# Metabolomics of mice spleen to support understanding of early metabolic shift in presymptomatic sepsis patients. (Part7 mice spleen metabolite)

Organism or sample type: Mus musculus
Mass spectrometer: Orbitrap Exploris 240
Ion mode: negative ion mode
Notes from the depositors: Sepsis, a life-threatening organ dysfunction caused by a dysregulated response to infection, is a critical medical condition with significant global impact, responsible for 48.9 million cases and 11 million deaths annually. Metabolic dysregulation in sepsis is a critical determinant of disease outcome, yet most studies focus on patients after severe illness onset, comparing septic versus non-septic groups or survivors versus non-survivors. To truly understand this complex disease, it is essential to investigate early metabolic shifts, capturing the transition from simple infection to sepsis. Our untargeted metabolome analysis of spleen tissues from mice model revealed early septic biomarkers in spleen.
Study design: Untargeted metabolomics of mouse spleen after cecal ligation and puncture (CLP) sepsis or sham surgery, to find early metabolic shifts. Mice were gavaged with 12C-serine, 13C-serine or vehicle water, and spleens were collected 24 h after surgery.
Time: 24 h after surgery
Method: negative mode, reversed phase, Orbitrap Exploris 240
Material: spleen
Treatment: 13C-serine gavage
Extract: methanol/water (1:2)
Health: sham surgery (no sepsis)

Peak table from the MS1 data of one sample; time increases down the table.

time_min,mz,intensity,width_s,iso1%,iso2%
9.05,421.078,5.7e4,3,-,-
9.06,438.178,7.8e4,3,-,-
9.06,102.934,7.8e4,11,-,-
9.06,151.884,6.5e4,60,-,-
9.06,489.175,5.9e4,3,-,-
9.06,510.083,5.5e4,3,-,-
9.07,393.249,4.1e5,5,20,-
9.07,459.139,2.2e5,4,34,-
9.07,482.138,1.4e5,5,-,-
9.07,508.135,6.1e4,3,-,-
9.07,508.086,5.8e4,4,-,-
9.07,593.099,5.5e4,4,-,-
9.08,495.115,2.5e5,4,21,46
9.08,514.148,1.4e5,5,-,-
9.08,738.022,6.2e4,3,-,-
9.08,455.188,6.1e4,9,-,-
9.13,443.332,1.6e5,3,28,-
9.13,532.220,9.7e4,3,-,-
9.13,542.249,7.4e4,3,-,-
9.13,522.194,5.7e4,6,-,-
9.17,489.214,2.2e5,3,18,-
9.17,506.205,1.2e5,4,-,-
9.17,557.201,1.0e5,3,-,-
9.17,567.157,5.7e4,3,-,-
9.18,164.836,5.6e4,11,-,-
9.18,635.144,5.6e4,3,-,-
9.19,219.951,1.1e5,12,-,-
9.20,102.934,8.5e4,27,-,-
9.25,510.133,8.2e4,5,-,-
9.25,470.074,7.1e4,5,-,-
9.25,384.861,6.9e4,18,-,-
9.26,408.101,3.6e5,4,22,34
9.26,421.079,2.1e5,4,-,-
9.26,709.991,1.5e5,4,32,32
9.26,373.204,1.0e5,4,-,-
9.26,418.130,1.0e5,3,-,-
9.26,699.962,9.2e4,3,-,-
9.26,520.162,8.5e4,5,-,-
9.26,423.076,7.0e4,4,-,-
9.26,402.066,7.0e4,3,-,-
9.26,564.060,6.4e4,4,-,-
9.26,436.046,6.4e4,3,-,-
9.26,434.049,5.5e4,3,-,-
9.27,480.103,1.1e5,4,-,-
9.27,431.107,8.1e4,3,-,-
9.29,250.145,8.3e4,3,-,-
9.31,371.291,6.3e4,3,-,-
9.35,485.279,4.1e5,4,22,-
9.35,223.902,1.2e5,52,-,-
9.35,175.962,6.1e4,42,-,-
9.38,462.878,1.0e5,75,-,-
9.39,219.951,9.3e4,5,-,-
9.41,361.166,7.8e4,3,-,-
9.42,529.306,2.7e5,5,30,-
9.42,378.157,6.2e4,3,-,-
9.43,461.160,1.2e5,8,-,-
9.43,410.162,1.1e5,7,-,-
9.43,492.195,8.7e4,11,-,-
9.43,539.102,8.5e4,7,-,-
9.43,607.090,7.8e4,7,-,-
9.43,529.147,5.8e4,5,-,-
9.44,393.172,3.2e5,7,19,-
9.44,471.115,1.2e5,5,-,-
9.44,484.163,5.6e4,9,-,-
9.45,482.166,7.6e4,11,-,-
9.49,573.332,2.1e5,3,33,-
9.49,675.078,6.2e4,7,-,-
9.53,617.358,1.5e5,4,-,-
9.56,661.385,8.1e4,4,43,-
9.56,666.060,6.0e4,13,-,-
9.59,102.934,6.3e4,4,-,-
9.61,116.929,1.6e5,134,-,-
9.61,259.872,6.5e4,9,-,-
9.63,102.934,7.4e4,3,-,-
9.68,102.934,9.4e4,32,-,-
9.78,219.951,1.2e5,58,-,-
9.90,393.894,5.6e4,22,-,-
9.94,259.872,5.7e4,8,-,-
9.97,596.010,2.2e5,4,42,48
9.98,606.039,3.9e5,4,49,29
10.01,588.331,4.3e5,4,33,-
10.01,199.900,5.5e4,233,-,-
10.02,564.331,1.9e5,4,32,-
10.02,407.187,1.2e5,7,-,-
10.02,485.131,5.5e4,5,-,-
10.03,328.099,3.5e5,3,21,-
10.03,390.098,7.7e4,3,-,-
10.05,223.901,1.4e5,18,-,-
10.05,341.076,8.4e4,4,-,-
10.05,380.070,5.8e4,3,-,-
10.09,175.962,5.7e4,28,-,-
10.25,381.232,4.3e5,5,21,-
10.25,223.901,1.1e5,11,-,-
10.27,83.931,5.8e4,36,-,-
10.33,102.934,8.1e4,11,-,-
10.39,102.933,1.0e5,3,-,-
10.43,171.947,5.8e4,77,-,-
10.44,200.859,1.1e5,3,-,-
10.45,425.258,2.8e5,4,22,-
10.52,223.901,1.3e5,13,-,-
